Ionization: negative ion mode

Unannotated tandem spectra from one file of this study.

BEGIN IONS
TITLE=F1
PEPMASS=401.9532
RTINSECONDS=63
343.9954 999
300.0053 398
289.9669 80
256.0157 159
253.9902 61
227.9840 69
212.0253 77
198.9245 88
168.0251 51
92.9282 57
END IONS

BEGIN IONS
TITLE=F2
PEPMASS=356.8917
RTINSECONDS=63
240.9749 75
183.0161 193
167.0212 999
END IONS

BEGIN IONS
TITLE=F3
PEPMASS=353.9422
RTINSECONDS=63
296.9530 41
266.0324 55
266.0158 116
242.0526 49
241.9850 88
238.0254 326
222.0256 218
200.9219 116
189.8619 44
180.0666 148
179.9913 55
154.9780 49
150.8871 83
92.9281 999
END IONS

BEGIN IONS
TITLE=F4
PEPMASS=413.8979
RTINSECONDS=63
355.9055 118
297.9464 50
260.7870 174
239.9878 999
238.0256 75
210.8423 66
180.0664 55
152.8840 145
144.8699 441
94.9251 532
92.9281 527
END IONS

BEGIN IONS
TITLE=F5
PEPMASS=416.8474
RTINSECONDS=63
242.9877 42
242.9719 56
240.9914 92
240.9748 117
183.0161 999
167.0215 42
146.8669 52
144.8699 63
140.0103 44
96.0205 90
94.9252 55
92.9281 84
END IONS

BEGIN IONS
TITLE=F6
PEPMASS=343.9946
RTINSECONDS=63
343.9949 999
300.0051 765
274.0258 51
256.0152 453
245.9945 146
227.9839 151
226.9760 48
212.0254 242
200.9730 55
184.9417 72
158.9626 35
END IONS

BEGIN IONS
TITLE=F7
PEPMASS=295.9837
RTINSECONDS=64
238.0253 127
182.9559 47
180.0671 66
92.9281 999
END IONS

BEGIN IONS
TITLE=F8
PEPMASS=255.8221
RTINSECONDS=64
255.8222 69
219.8455 999
END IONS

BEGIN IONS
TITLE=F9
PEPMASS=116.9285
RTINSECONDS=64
116.9285 999
99.9258 25
99.0088 20
73.0295 154
END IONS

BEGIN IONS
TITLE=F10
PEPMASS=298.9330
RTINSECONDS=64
258.9552 105
240.9451 66
217.0032 123
183.0161 999
140.0105 62
139.0261 76
96.0204 170
69.0096 48
END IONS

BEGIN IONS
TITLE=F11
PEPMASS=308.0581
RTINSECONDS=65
308.0586 263
222.0217 999
176.9640 61
167.0210 44
END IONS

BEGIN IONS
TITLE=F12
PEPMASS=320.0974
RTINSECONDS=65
202.0489 59
167.0212 999
END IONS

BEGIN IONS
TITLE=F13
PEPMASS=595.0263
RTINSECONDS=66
509.0161 106
414.0409 101
392.9926 134
367.9967 206
346.0144 100
339.1840 48
324.0066 121
278.1077 50
253.9894 65
251.9743 80
248.0037 103
232.0087 67
226.9800 75
204.9977 61
183.0158 999
167.0217 120
165.0053 235
140.0102 195
139.0265 154
106.9866 82
96.0203 124
66.9758 63
END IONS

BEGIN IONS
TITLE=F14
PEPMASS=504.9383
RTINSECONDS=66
400.9956 66
389.0219 116
387.0325 79
346.0142 71
320.9154 183
305.9323 107
277.9094 184
275.9482 44
248.0027 63
240.9744 255
217.2285 56
183.0160 999
179.2083 46
167.8572 56
167.0213 122
165.8184 46
142.8747 42
140.0101 65
139.0266 53
99.9573 59
96.0204 75
52.0218 42
END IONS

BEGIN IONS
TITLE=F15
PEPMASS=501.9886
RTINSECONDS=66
465.9839 452
463.3584 80
457.9403 86
408.0246 239
376.1318 113
293.1906 85
265.8000 87
240.9742 239
219.9520 116
202.0492 86
183.0162 999
167.0213 150
165.0051 116
99.9575 107
95.0446 94
92.9281 109
END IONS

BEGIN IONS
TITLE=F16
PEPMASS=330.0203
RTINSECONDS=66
167.0212 999
162.8392 44
140.0103 166
97.0045 48
END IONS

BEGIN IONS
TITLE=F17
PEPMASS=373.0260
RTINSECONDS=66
330.0209 78
246.9618 65
232.0089 284
216.0142 49
183.0161 654
167.0212 999
140.0103 96
139.0263 61
96.0204 127
69.0095 48
END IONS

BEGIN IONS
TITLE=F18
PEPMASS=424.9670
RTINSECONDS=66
387.0310 274
366.9742 350
366.2516 232
365.0417 242
358.0003 268
343.0330 222
298.9033 211
283.9506 532
261.0292 999
258.9550 585
246.9612 395
240.9448 506
234.9940 397
217.0033 427
199.9414 851
183.0163 510
174.9925 344
167.0214 751
165.0059 215
155.9518 824
129.9723 308
92.9282 227
END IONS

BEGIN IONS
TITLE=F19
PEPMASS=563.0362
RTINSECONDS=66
394.9786 385
379.0138 504
373.0258 67
357.0316 313
336.0080 63
330.0210 96
253.9910 83
232.0089 145
183.0161 201
167.0212 999
END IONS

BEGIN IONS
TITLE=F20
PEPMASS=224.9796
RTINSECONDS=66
167.0211 999
END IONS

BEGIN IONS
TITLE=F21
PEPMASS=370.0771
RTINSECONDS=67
167.0212 999
END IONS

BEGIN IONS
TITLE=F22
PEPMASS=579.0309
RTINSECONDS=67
493.0211 125
453.9493 47
394.9774 87
376.9975 109
373.0266 149
352.0025 562
351.0187 90
330.0207 359
329.0370 82
308.9951 43
253.9906 302
237.9961 111
232.0088 260
183.0159 524
167.0212 999
165.0058 97
140.0105 85
139.0265 109
96.0205 55
END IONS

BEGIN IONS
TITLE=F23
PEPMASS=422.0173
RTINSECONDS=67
422.0189 999
386.0422 394
343.0366 52
264.0329 53
261.0194 200
258.9554 149
253.9903 145
240.9452 195
212.9153 50
183.0156 55
180.0666 40
167.0212 973
92.9282 76
END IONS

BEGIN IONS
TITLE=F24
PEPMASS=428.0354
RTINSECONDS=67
246.9613 241
238.9508 52
224.9801 198
202.0485 42
189.0030 102
167.0212 999
END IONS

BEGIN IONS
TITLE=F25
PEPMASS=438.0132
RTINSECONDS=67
380.0228 210
377.9235 91
343.9833 112
311.9484 148
296.9967 450
272.0009 90
262.0037 128
260.0076 214
253.9904 999
208.0766 63
207.9857 87
202.0489 114
140.0104 72
100.0750 64
94.9251 156
92.9281 101
90.0852 68
END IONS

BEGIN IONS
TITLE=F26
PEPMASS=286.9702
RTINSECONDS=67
167.0211 999
END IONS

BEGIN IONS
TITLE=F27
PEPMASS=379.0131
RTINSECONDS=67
379.0139 235
336.0076 182
325.0137 57
253.9909 239
232.0092 41
167.0212 999
END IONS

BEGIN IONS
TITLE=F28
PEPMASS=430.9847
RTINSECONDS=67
394.9782 132
373.0264 60
330.0209 135
246.9619 289
240.9748 45
232.0089 120
224.9798 135
183.0161 285
167.0211 999
140.0103 43
END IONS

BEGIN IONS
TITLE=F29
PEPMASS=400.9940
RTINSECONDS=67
400.9956 999
376.0005 48
357.9904 29
348.0040 23
308.0136 21
253.9910 452
253.0057 20
237.9959 48
236.9853 26
226.9770 26
224.9801 55
197.9689 44
189.0029 73
167.0212 358
140.0102 67
END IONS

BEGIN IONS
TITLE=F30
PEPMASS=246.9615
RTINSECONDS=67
246.9617 632
205.0029 42
189.0031 999
161.0080 65
89.0245 81
END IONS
